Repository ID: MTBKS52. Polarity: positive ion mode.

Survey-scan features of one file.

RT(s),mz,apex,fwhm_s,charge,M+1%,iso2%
656,696.425,1.3e1,2,-,-,-
656,125.958,4.1e0,3,-,-,-
657,139.990,4.2e1,8,-,-,-
657,128.949,3.1e1,4,-,-,-
658,158.968,1.1e2,17,-,-,-
658,113.969,6.0e1,4,-,-,-
658,331.143,2.9e1,5,-,-,-
658,366.362,1.6e1,6,-,-,-
658,110.524,6.1e0,6,-,-,-
658,1017.584,1.4e1,4,-,-,-
658,100.963,7.1e0,5,-,-,-
659,1016.547,3.2e1,9,-,-,-
659,241.901,2.4e1,3,-,-,-
659,101.007,6.1e0,3,-,-,-
659,144.960,3.2e0,4,-,-,-
660,520.277,3.5e1,6,-,-,-
660,138.984,4.2e0,3,-,-,-
661,521.250,8.1e0,4,-,-,-
661,293.210,3.0e0,6,-,-,-
661,101.072,1.4e1,6,-,-,-
662,112.017,1.0e2,42,-,-,-
662,131.976,6.7e0,4,-,-,-
662,284.896,5.1e0,6,-,-,-
663,100.510,3.9e1,21,-,-,-
663,130.969,3.3e1,10,-,-,-
664,186.964,4.5e1,6,-,-,-
664,353.139,1.1e1,5,-,-,-
664,138.989,9.1e0,3,-,-,-
665,100.011,9.1e0,5,-,-,-
665,156.995,1.2e1,6,-,-,-
666,117.950,1.3e1,3,-,-,-
666,169.973,1.1e1,4,-,-,-
666,110.519,1.0e1,4,-,-,-
666,140.954,7.2e0,6,-,-,-
666,337.273,7.6e1,5,-,-,-
666,348.146,1.8e1,4,-,-,-
667,1017.536,1.1e1,4,-,-,-
667,337.279,8.7e1,6,-,-,-
667,101.071,1.4e1,5,-,-,-
667,101.005,6.1e0,4,-,-,-
668,240.108,3.3e1,5,-,-,-
669,141.966,6.7e1,6,-,-,-
669,143.961,3.2e1,4,-,-,-
670,110.021,4.8e1,23,-,-,-
670,130.973,4.4e1,5,-,-,-
670,170.002,1.0e1,4,-,-,-
670,548.311,8.1e0,5,-,-,-
670,111.523,3.7e1,7,-,-,-
670,115.964,2.4e1,4,-,-,-
670,595.252,6.9e0,4,-,-,-
671,619.270,3.4e1,6,-,-,-
671,111.969,1.9e1,6,-,-,-
671,334.151,8.9e0,7,-,-,-
672,127.973,6.1e0,7,-,-,-
672,101.017,6.1e0,4,-,-,-
672,542.330,7.9e1,9,-,-,-
672,112.522,1.8e1,7,-,-,-
672,367.161,9.3e0,6,-,-,-
672,100.013,9.3e0,6,-,-,-
673,158.002,1.1e1,8,-,-,-
673,158.968,8.5e1,15,-,-,-
673,139.995,5.1e1,14,-,-,-
674,522.351,1.1e2,10,-,-,-
674,469.237,5.4e1,5,-,-,-
674,505.261,1.2e2,8,-,-,-
674,527.248,1.1e2,5,1,40,-
674,487.255,9.4e1,7,-,-,-
674,577.250,2.8e1,4,-,-,-
674,140.991,1.8e1,4,-,-,-
675,163.985,8.1e0,6,-,-,-
675,154.987,2.0e1,3,-,-,-
675,101.066,1.0e1,3,-,-,-
676,334.250,1.1e2,13,-,-,-
676,733.299,1.7e1,5,-,-,-
676,288.643,1.4e1,4,-,-,-
676,368.161,9.1e0,5,-,-,-
676,137.982,8.1e0,5,-,-,-
676,497.320,7.3e1,9,-,-,-
677,130.970,3.8e1,9,-,-,-
677,156.981,1.3e1,4,-,-,-
677,536.223,1.0e1,3,-,-,-
678,186.963,4.2e1,4,-,-,-
678,619.257,3.4e1,6,-,-,-
678,102.086,5.1e0,4,-,-,-
678,256.912,6.1e0,4,-,-,-
679,100.508,3.3e1,9,-,-,-
679,489.226,8.1e0,3,-,-,-
680,523.290,6.2e1,3,-,-,-
680,261.228,5.1e1,3,-,-,-
680,259.214,1.6e1,5,-,-,-
680,337.276,1.1e2,5,-,-,-
680,993.646,1.1e1,3,-,-,-
681,559.173,2.8e1,3,-,-,-
681,576.218,1.1e1,6,-,-,-
681,140.954,1.0e1,6,-,-,-
681,117.964,1.6e1,5,-,-,-
682,141.964,6.2e1,11,-,-,-
682,392.182,1.9e1,4,-,-,-
682,1077.519,9.1e0,7,-,-,-
683,506.257,3.0e1,5,-,-,-
